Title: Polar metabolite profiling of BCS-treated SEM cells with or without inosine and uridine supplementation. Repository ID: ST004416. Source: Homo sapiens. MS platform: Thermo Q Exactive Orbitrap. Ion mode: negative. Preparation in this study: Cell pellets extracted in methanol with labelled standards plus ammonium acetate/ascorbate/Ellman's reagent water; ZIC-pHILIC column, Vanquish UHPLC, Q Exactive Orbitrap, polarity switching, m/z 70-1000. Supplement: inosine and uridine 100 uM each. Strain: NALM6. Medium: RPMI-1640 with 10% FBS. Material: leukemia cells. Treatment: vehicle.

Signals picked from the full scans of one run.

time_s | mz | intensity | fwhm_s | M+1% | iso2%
464 | 157.015 | 3.7e5 | 9 | - | -
464 | 117.009 | 3.5e5 | 19 | - | -
464 | 451.089 | 3.4e5 | 14 | - | -
465 | 391.088 | 1.1e6 | 14 | - | -
465 | 201.052 | 8.3e5 | 13 | - | -
465 | 155.036 | 7.4e5 | 9 | - | -
465 | 145.028 | 7.3e5 | 17 | - | -
465 | 94.925 | 7.2e5 | 14 | - | -
465 | 401.057 | 6.6e5 | 25 | - | -
465 | 217.036 | 6.5e5 | 10 | - | -
465 | 124.989 | 5.8e5 | 16 | - | -
465 | 217.031 | 4.9e5 | 15 | - | -
465 | 327.057 | 3.9e5 | 15 | - | -
465 | 291.072 | 3.9e5 | 25 | - | -
466 | 357.068 | 1.8e6 | 8 | - | -
466 | 174.964 | 1.6e6 | 16 | - | -
466 | 162.840 | 1.2e6 | 6 | - | -
466 | 201.041 | 8.5e5 | 10 | - | -
466 | 409.098 | 8.3e5 | 15 | - | -
466 | 160.843 | 7.8e5 | 22 | - | -
466 | 175.001 | 6.7e5 | 7 | - | -
466 | 269.014 | 5.9e5 | 9 | - | -
466 | 586.992 | 5.1e5 | 11 | - | -
466 | 191.037 | 4.6e5 | 8 | - | -
466 | 134.896 | 4.4e5 | 22 | - | -
466 | 187.026 | 4.1e5 | 17 | - | -
466 | 175.049 | 4.1e5 | 8 | - | -
466 | 131.025 | 3.6e5 | 9 | - | -
466 | 320.051 | 3.2e5 | 30 | - | -
466 | 371.083 | 2.8e5 | 13 | - | -
466 | 393.036 | 2.5e5 | 8 | - | -
467 | 308.067 | 1.5e6 | 15 | - | -
467 | 235.046 | 1.5e6 | 32 | - | -
467 | 369.084 | 1.1e6 | 10 | - | -
467 | 125.026 | 1.0e6 | 10 | - | -
467 | 215.056 | 8.7e5 | 10 | - | -
467 | 178.033 | 5.7e5 | 15 | - | -
467 | 578.949 | 5.7e5 | 13 | - | -
467 | 382.965 | 5.6e5 | 24 | - | -
467 | 88.012 | 5.2e5 | 22 | - | -
467 | 175.042 | 5.1e5 | 19 | - | -
467 | 200.025 | 3.8e5 | 10 | - | -
467 | 223.046 | 3.7e5 | 32 | - | -
467 | 329.073 | 3.2e5 | 7 | - | -
467 | 253.056 | 2.7e5 | 17 | - | -
468 | 112.989 | 1.6e6 | 13 | - | -
468 | 175.036 | 1.6e6 | 14 | - | -
468 | 175.087 | 1.5e6 | 13 | - | -
468 | 201.022 | 1.2e6 | 26 | - | -
468 | 244.023 | 8.5e5 | 23 | - | -
468 | 92.928 | 6.9e5 | 17 | - | -
468 | 183.007 | 6.4e5 | 28 | - | -
468 | 201.018 | 5.5e5 | 18 | - | -
468 | 72.993 | 4.6e5 | 18 | - | -
468 | 278.002 | 4.4e5 | 13 | - | -
468 | 189.041 | 3.6e5 | 17 | - | -
468 | 203.015 | 2.7e5 | 6 | - | -
468 | 487.094 | 2.2e5 | 10 | - | -
469 | 278.998 | 1.9e6 | 11 | - | -
469 | 215.033 | 1.2e6 | 25 | - | -
469 | 392.036 | 9.9e5 | 24 | - | -
469 | 275.041 | 8.9e5 | 20 | - | -
469 | 263.041 | 8.0e5 | 24 | - | -
469 | 144.971 | 7.2e5 | 7 | - | -
469 | 137.026 | 2.7e5 | 21 | - | -
470 | 383.063 | 1.6e6 | 21 | - | -
470 | 346.056 | 1.1e6 | 15 | - | -
470 | 193.036 | 4.5e5 | 10 | - | -
470 | 145.028 | 3.5e5 | 6 | - | -
470 | 274.057 | 3.2e5 | 10 | - | -
470 | 160.026 | 2.4e5 | 13 | - | -
472 | 145.011 | 1.9e6 | 5 | - | -
472 | 348.062 | 1.6e6 | 21 | - | -
472 | 402.013 | 8.4e5 | 10 | - | -
472 | 233.067 | 7.7e5 | 25 | - | -
472 | 382.067 | 6.5e5 | 9 | - | -
472 | 381.084 | 6.3e5 | 10 | - | -
472 | 293.176 | 2.8e5 | 25 | - | -
472 | 409.079 | 2.2e5 | 10 | - | -
472 | 177.041 | 2.0e5 | 14 | - | -
472 | 377.053 | 1.8e5 | 12 | - | -
472 | 321.063 | 1.4e5 | 6 | - | -
473 | 563.949 | 1.0e6 | 22 | - | -
473 | 439.090 | 7.3e5 | 13 | - | -
473 | 319.031 | 6.2e5 | 30 | - | -
473 | 432.024 | 5.2e5 | 12 | - | -
473 | 469.100 | 3.3e5 | 13 | - | -
473 | 438.093 | 2.6e5 | 8 | - | -
473 | 291.969 | 2.5e5 | 9 | - | -
473 | 423.058 | 2.2e5 | 10 | - | -
473 | 106.997 | 1.5e5 | 9 | - | -
474 | 255.992 | 1.6e6 | 11 | - | -
474 | 576.031 | 4.8e5 | 17 | - | -
474 | 331.047 | 4.7e5 | 24 | - | -
474 | 212.003 | 4.5e5 | 11 | - | -
474 | 163.062 | 3.2e5 | 10 | - | -
474 | 441.088 | 3.1e5 | 16 | - | -
474 | 308.981 | 3.1e5 | 10 | - | -
474 | 320.964 | 2.2e5 | 9 | - | -
474 | 138.016 | 2.0e5 | 12 | - | -
474 | 173.046 | 1.8e5 | 12 | - | -
474 | 137.008 | 1.7e5 | 6 | - | -
475 | 139.986 | 1.7e6 | 17 | - | -
475 | 391.068 | 2.4e5 | 10 | - | -
475 | 161.047 | 1.9e5 | 8 | - | -
475 | 462.078 | 1.7e5 | 9 | - | -
475 | 664.112 | 1.2e5 | 9 | - | -
476 | 698.081 | 9.2e5 | 17 | 31 | 42
476 | 465.069 | 4.1e5 | 13 | - | -
476 | 564.952 | 3.6e5 | 17 | - | -
476 | 495.080 | 3.5e5 | 22 | - | -
476 | 226.939 | 2.6e5 | 7 | - | -
476 | 259.977 | 2.4e5 | 7 | - | -
476 | 212.076 | 2.3e5 | 12 | - | -
476 | 418.067 | 2.3e5 | 7 | - | -
476 | 224.941 | 2.3e5 | 7 | - | -
476 | 136.042 | 1.8e5 | 9 | - | -
476 | 256.096 | 1.8e5 | 7 | - | -
477 | 383.985 | 8.8e5 | 13 | - | -
477 | 419.064 | 5.8e5 | 10 | - | -
477 | 379.069 | 4.7e5 | 33 | - | -
477 | 256.949 | 4.1e5 | 15 | - | -
477 | 124.000 | 2.9e5 | 13 | - | -
477 | 272.944 | 2.8e5 | 10 | - | -
477 | 460.078 | 2.7e5 | 13 | - | -
477 | 281.470 | 2.4e5 | 7 | - | -
477 | 380.052 | 2.0e5 | 9 | - | -
477 | 308.051 | 1.8e5 | 7 | - | -
477 | 141.982 | 1.8e5 | 7 | - | -
477 | 118.016 | 1.4e5 | 8 | - | -
477 | 214.986 | 1.4e5 | 5 | - | -
477 | 178.993 | 1.3e5 | 6 | - | -
478 | 540.053 | 1.8e6 | 10 | 18 | -
478 | 318.096 | 3.8e5 | 12 | - | -
478 | 168.044 | 3.7e5 | 15 | - | -
478 | 172.026 | 2.6e5 | 15 | - | -
478 | 379.032 | 2.1e5 | 12 | - | -
478 | 114.021 | 1.2e5 | 7 | - | -
478 | 421.079 | 9.9e4 | 5 | - | -
480 | 461.074 | 1.0e6 | 14 | - | -
480 | 254.951 | 4.4e5 | 14 | - | -
480 | 167.000 | 4.2e5 | 7 | - | -
480 | 283.264 | 3.7e5 | 12 | - | -
480 | 258.985 | 2.9e5 | 12 | - | -
480 | 377.073 | 2.8e5 | 14 | - | -
480 | 453.089 | 2.4e5 | 10 | - | -
480 | 467.085 | 2.2e5 | 9 | - | -
480 | 157.125 | 2.2e5 | 8 | - | -
480 | 350.975 | 1.9e5 | 12 | - | -
480 | 145.052 | 1.3e5 | 10 | - | -
480 | 130.089 | 1.3e5 | 9 | - | -
480 | 122.992 | 1.1e5 | 7 | - | -
481 | 335.062 | 1.5e6 | 11 | - | -
481 | 232.984 | 4.7e5 | 15 | - | -
481 | 445.043 | 4.0e5 | 9 | - | -
481 | 417.048 | 3.1e5 | 10 | - | -
481 | 389.053 | 2.9e5 | 8 | - | -
481 | 76.970 | 2.8e5 | 8 | - | -
481 | 395.083 | 2.3e5 | 16 | - | -
481 | 578.028 | 2.0e5 | 6 | - | -
481 | 203.057 | 1.5e5 | 7 | - | -
481 | 444.046 | 1.5e5 | 5 | - | -
481 | 264.072 | 1.4e5 | 6 | - | -
482 | 127.053 | 6.9e5 | 6 | - | -
482 | 317.032 | 6.4e5 | 10 | - | -
482 | 251.077 | 5.6e5 | 9 | - | -
482 | 121.031 | 4.2e5 | 7 | - | -
482 | 108.013 | 3.4e5 | 9 | - | -
482 | 146.047 | 2.8e5 | 14 | - | -
482 | 422.996 | 2.1e5 | 14 | - | -
482 | 256.236 | 1.8e5 | 9 | - | -
482 | 109.042 | 1.6e5 | 7 | - | -
482 | 90.028 | 1.3e5 | 8 | - | -
483 | 71.014 | 1.7e6 | 13 | - | -
483 | 429.048 | 1.6e6 | 7 | - | -
483 | 346.046 | 1.1e6 | 7 | - | -
483 | 449.074 | 9.7e5 | 14 | - | -
483 | 165.021 | 6.9e5 | 7 | - | -
483 | 287.041 | 5.3e5 | 14 | - | -
483 | 411.078 | 4.1e5 | 14 | - | -
483 | 390.049 | 3.9e5 | 8 | - | -
483 | 205.036 | 3.6e5 | 8 | - | -
483 | 787.121 | 3.5e5 | 6 | - | -
484 | 421.062 | 8.4e5 | 9 | - | -
484 | 392.052 | 6.9e5 | 11 | - | -
484 | 88.988 | 6.6e5 | 28 | - | -
484 | 428.052 | 4.8e5 | 8 | - | -
485 | 838.139 | 1.7e6 | 11 | - | -
485 | 363.057 | 1.4e6 | 13 | - | -
485 | 203.021 | 1.3e6 | 10 | - | -
485 | 303.465 | 5.4e5 | 11 | - | -
487 | 79.957 | 8.4e5 | 8 | - | -
488 | 408.059 | 1.5e6 | 23 | - | -
488 | 73.029 | 7.6e5 | 7 | - | -
489 | 499.050 | 1.5e6 | 9 | - | -
489 | 369.056 | 1.1e6 | 11 | - | -
489 | 189.005 | 1.1e6 | 14 | - | -
489 | 80.965 | 8.2e5 | 24 | - | -
489 | 608.941 | 7.6e5 | 7 | - | -
490 | 361.047 | 1.7e6 | 39 | - | -
490 | 125.007 | 9.8e5 | 8 | - | -
491 | 365.036 | 9.7e5 | 14 | - | -
491 | 386.066 | 9.2e5 | 14 | - | -
491 | 487.200 | 8.0e5 | 9 | - | -
492 | 88.012 | 1.7e6 | 23 | - | -
492 | 174.988 | 1.3e6 | 13 | - | -
492 | 72.993 | 1.2e6 | 32 | - | -
493 | 271.004 | 1.7e6 | 18 | - | -
493 | 174.975 | 1.4e6 | 13 | - | -
493 | 175.271 | 1.3e6 | 24 | - | -
495 | 325.184 | 1.1e6 | 23 | - | -
496 | 570.998 | 1.6e6 | 40 | - | -
496 | 174.781 | 1.4e6 | 15 | - | -
496 | 117.009 | 1.2e6 | 28 | - | -
496 | 175.966 | 1.1e6 | 15 | - | -
497 | 334.076 | 1.1e6 | 20 | - | -
497 | 366.970 | 1.1e6 | 119 | - | -
498 | 212.999 | 1.5e6 | 36 | - | -
499 | 73.029 | 1.4e6 | 8 | - | -
499 | 501.216 | 1.2e6 | 18 | - | -
499 | 124.000 | 1.0e6 | 7 | - | -
500 | 152.990 | 1.0e6 | 18 | - | -
501 | 73.029 | 1.7e6 | 6 | - | -
501 | 392.064 | 7.4e5 | 11 | - | -
503 | 354.065 | 7.8e5 | 25 | - | -
504 | 190.036 | 1.3e6 | 6 | - | -
504 | 261.073 | 1.1e6 | 10 | - | -
505 | 395.064 | 1.5e6 | 9 | - | -
505 | 174.780 | 1.3e6 | 17 | - | -
506 | 393.013 | 1.4e6 | 29 | - | -
507 | 128.008 | 1.4e6 | 34 | - | -
507 | 131.047 | 1.1e6 | 18 | - | -
508 | 483.105 | 1.5e6 | 11 | - | -
508 | 501.215 | 1.1e6 | 16 | - | -
509 | 389.013 | 1.7e6 | 31 | - | -
511 | 176.137 | 1.0e6 | 15 | - | -
512 | 138.987 | 5.7e5 | 18 | - | -
513 | 182.059 | 1.5e6 | 31 | - | -
513 | 175.967 | 1.1e6 | 10 | - | -
514 | 278.060 | 1.2e6 | 30 | - | -
515 | 173.927 | 1.0e6 | 10 | - | -
515 | 536.127 | 1.0e6 | 14 | - | -
515 | 139.005 | 7.2e5 | 13 | - | -
516 | 175.092 | 1.9e6 | 18 | - | -
516 | 409.099 | 1.6e6 | 31 | - | -
516 | 174.983 | 1.1e6 | 6 | - | -
516 | 102.057 | 8.7e5 | 9 | - | -
516 | 487.200 | 6.7e5 | 14 | - | -
519 | 247.046 | 1.8e6 | 16 | - | -
519 | 74.025 | 1.0e6 | 17 | - | -
519 | 261.061 | 8.8e5 | 33 | - | -
519 | 244.059 | 8.7e5 | 25 | - | -
519 | 249.025 | 6.1e5 | 16 | - | -
521 | 369.057 | 1.7e6 | 7 | - | -
521 | 190.037 | 1.5e6 | 39 | - | -
521 | 169.015 | 8.8e5 | 25 | - | -
521 | 251.041 | 8.4e5 | 9 | - | -
521 | 174.042 | 8.1e5 | 28 | - | -
521 | 293.051 | 5.3e5 | 10 | - | -
521 | 108.005 | 3.2e5 | 17 | - | -
522 | 396.998 | 1.1e6 | 15 | - | -
522 | 334.076 | 6.4e5 | 20 | - | -
522 | 219.052 | 4.5e5 | 10 | - | -
522 | 628.071 | 4.2e5 | 10 | - | -
522 | 309.060 | 3.6e5 | 8 | - | -
523 | 185.987 | 9.4e5 | 17 | - | -
523 | 407.063 | 7.6e5 | 14 | - | -
523 | 322.050 | 4.3e5 | 11 | - | -
524 | 309.019 | 1.2e6 | 10 | - | -
524 | 124.000 | 1.1e6 | 38 | - | -
524 | 251.024 | 9.0e5 | 9 | - | -
524 | 210.983 | 4.4e5 | 6 | - | -
524 | 156.003 | 3.6e5 | 9 | - | -
524 | 78.959 | 3.6e5 | 14 | - | -
524 | 572.000 | 2.7e5 | 21 | - | -
525 | 132.032 | 1.7e6 | 14 | - | -
525 | 261.073 | 1.4e6 | 13 | - | -
525 | 155.994 | 1.1e6 | 16 | - | -
525 | 287.041 | 7.7e5 | 11 | - | -
525 | 525.037 | 4.5e5 | 20 | - | -
525 | 141.021 | 4.0e5 | 6 | - | -
525 | 358.091 | 3.5e5 | 9 | - | -
527 | 201.022 | 1.2e6 | 34 | - | -
527 | 137.042 | 9.2e5 | 10 | - | -
527 | 390.048 | 3.9e5 | 14 | - | -
527 | 259.046 | 3.1e5 | 17 | - | -
528 | 431.077 | 7.6e5 | 21 | - | -
528 | 175.076 | 5.4e5 | 13 | - | -
528 | 397.964 | 4.3e5 | 77 | - | -
528 | 98.967 | 3.6e5 | 31 | - | -
529 | 462.078 | 5.1e5 | 22 | - | -
529 | 319.048 | 4.7e5 | 20 | - | -
529 | 346.046 | 4.7e5 | 21 | - | -
529 | 393.036 | 3.1e5 | 9 | - | -
529 | 317.032 | 3.0e5 | 8 | - | -
529 | 395.083 | 3.0e5 | 21 | - | -
529 | 116.984 | 2.5e5 | 16 | - | -
530 | 306.056 | 6.8e5 | 17 | - | -
530 | 151.995 | 2.7e5 | 30 | - | -
530 | 620.101 | 2.4e5 | 14 | - | -
531 | 489.069 | 1.1e6 | 30 | - | -
531 | 453.088 | 8.3e5 | 28 | - | -
531 | 475.066 | 7.7e5 | 17 | - | -
531 | 311.168 | 7.6e5 | 62 | - | -
531 | 175.000 | 7.2e5 | 6 | - | -
531 | 205.036 | 5.4e5 | 10 | - | -
531 | 389.034 | 5.1e5 | 26 | - | -
531 | 128.008 | 4.3e5 | 17 | - | -
531 | 308.981 | 3.4e5 | 13 | - | -
531 | 279.072 | 3.3e5 | 8 | - | -
531 | 166.056 | 3.2e5 | 6 | - | -
531 | 374.053 | 3.0e5 | 21 | - | -
531 | 393.068 | 2.7e5 | 11 | - | -
531 | 392.064 | 2.7e5 | 15 | - | -
531 | 405.067 | 2.7e5 | 7 | - | -
531 | 465.069 | 2.5e5 | 39 | - | -
531 | 109.042 | 2.4e5 | 9 | - | -
531 | 389.012 | 2.4e5 | 9 | - | -
531 | 121.031 | 2.2e5 | 6 | - | -
532 | 363.057 | 1.0e6 | 15 | - | -
532 | 335.062 | 8.8e5 | 11 | - | -
532 | 320.062 | 3.7e5 | 31 | - | -
532 | 425.085 | 3.5e5 | 16 | - | -
532 | 137.026 | 3.1e5 | 18 | - | -
534 | 619.098 | 6.4e5 | 22 | - | -
534 | 86.001 | 5.8e5 | 14 | - | -
534 | 167.990 | 3.9e5 | 24 | - | -
534 | 295.885 | 2.8e5 | 18 | - | -
534 | 122.992 | 2.5e5 | 22 | - | -
534 | 114.021 | 2.2e5 | 32 | - | -
535 | 423.078 | 4.2e5 | 16 | - | -
535 | 200.987 | 3.5e5 | 18 | - | -
535 | 389.053 | 2.6e5 | 13 | - | -
535 | 226.997 | 1.9e5 | 8 | - | -
535 | 153.993 | 1.7e5 | 9 | - | -
536 | 488.072 | 3.1e5 | 18 | - | -
536 | 394.066 | 2.9e5 | 20 | - | -
536 | 426.938 | 2.8e5 | 23 | - | -
536 | 174.974 | 2.7e5 | 10 | - | -
536 | 329.051 | 2.6e5 | 20 | - | -
537 | 174.966 | 1.9e6 | 20 | - | -
537 | 275.041 | 1.2e6 | 36 | - | -
537 | 325.184 | 8.6e5 | 61 | - | -
537 | 278.998 | 6.6e5 | 26 | - | -
537 | 460.078 | 5.8e5 | 25 | - | -
537 | 477.069 | 5.5e5 | 25 | - | -
537 | 396.971 | 4.6e5 | 28 | - | -
537 | 165.021 | 2.6e5 | 15 | - | -
538 | 71.014 | 1.4e6 | 10 | - | -
538 | 175.043 | 7.4e5 | 5 | - | -
538 | 405.048 | 4.5e5 | 10 | - | -
538 | 467.085 | 4.0e5 | 33 | - | -
538 | 189.041 | 3.8e5 | 18 | - | -
538 | 200.025 | 3.7e5 | 16 | - | -
538 | 234.992 | 3.5e5 | 9 | - | -
538 | 229.036 | 3.4e5 | 17 | - | -
538 | 78.959 | 2.7e5 | 9 | - | -
538 | 350.049 | 2.7e5 | 21 | - | -
538 | 481.084 | 1.9e5 | 9 | - | -
539 | 377.042 | 7.7e5 | 25 | - | -
539 | 361.022 | 5.9e5 | 16 | - | -
539 | 494.082 | 4.4e5 | 16 | - | -
539 | 129.040 | 2.9e5 | 21 | - | -
539 | 221.031 | 2.6e5 | 8 | - | -
540 | 249.062 | 1.2e6 | 16 | - | -
540 | 175.050 | 7.2e5 | 9 | - | -
540 | 197.008 | 5.0e5 | 28 | - | -
540 | 128.000 | 2.7e5 | 32 | - | -
540 | 114.057 | 2.6e5 | 7 | - | -
540 | 187.026 | 2.5e5 | 16 | - | -
540 | 309.046 | 2.4e5 | 20 | - | -
540 | 525.090 | 2.4e5 | 12 | - | -
540 | 476.070 | 2.4e5 | 16 | - | -
542 | 495.079 | 1.6e6 | 13 | 18 | -
542 | 267.072 | 1.5e6 | 16 | - | -
542 | 339.959 | 8.8e5 | 20 | - | -
542 | 505.064 | 8.4e5 | 52 | - | -
542 | 409.007 | 5.0e5 | 18 | - | -
542 | 323.029 | 4.9e5 | 13 | - | -
542 | 265.020 | 2.6e5 | 15 | - | -
542 | 149.047 | 2.4e5 | 17 | - | -
542 | 276.987 | 1.8e5 | 29 | - | -
543 | 175.040 | 8.3e5 | 8 | - | -
543 | 523.074 | 8.1e5 | 37 | - | -
543 | 529.085 | 7.0e5 | 10 | - | -
543 | 331.048 | 6.2e5 | 14 | - | -
543 | 377.053 | 4.6e5 | 11 | - | -
543 | 471.025 | 3.6e5 | 20 | - | -
543 | 96.960 | 3.1e5 | 13 | - | -
543 | 210.029 | 2.0e5 | 7 | - | -
543 | 189.053 | 1.6e5 | 12 | - | -
543 | 345.045 | 1.3e5 | 9 | - | -
544 | 311.062 | 4.8e5 | 16 | - | -
544 | 551.069 | 3.8e5 | 7 | - | -
544 | 199.991 | 2.9e5 | 13 | - | -
544 | 453.015 | 2.8e5 | 17 | - | -
544 | 260.992 | 2.5e5 | 24 | - | -
544 | 330.051 | 1.9e5 | 6 | - | -
544 | 317.015 | 1.6e5 | 8 | - | -
544 | 151.982 | 1.3e5 | 7 | - | -
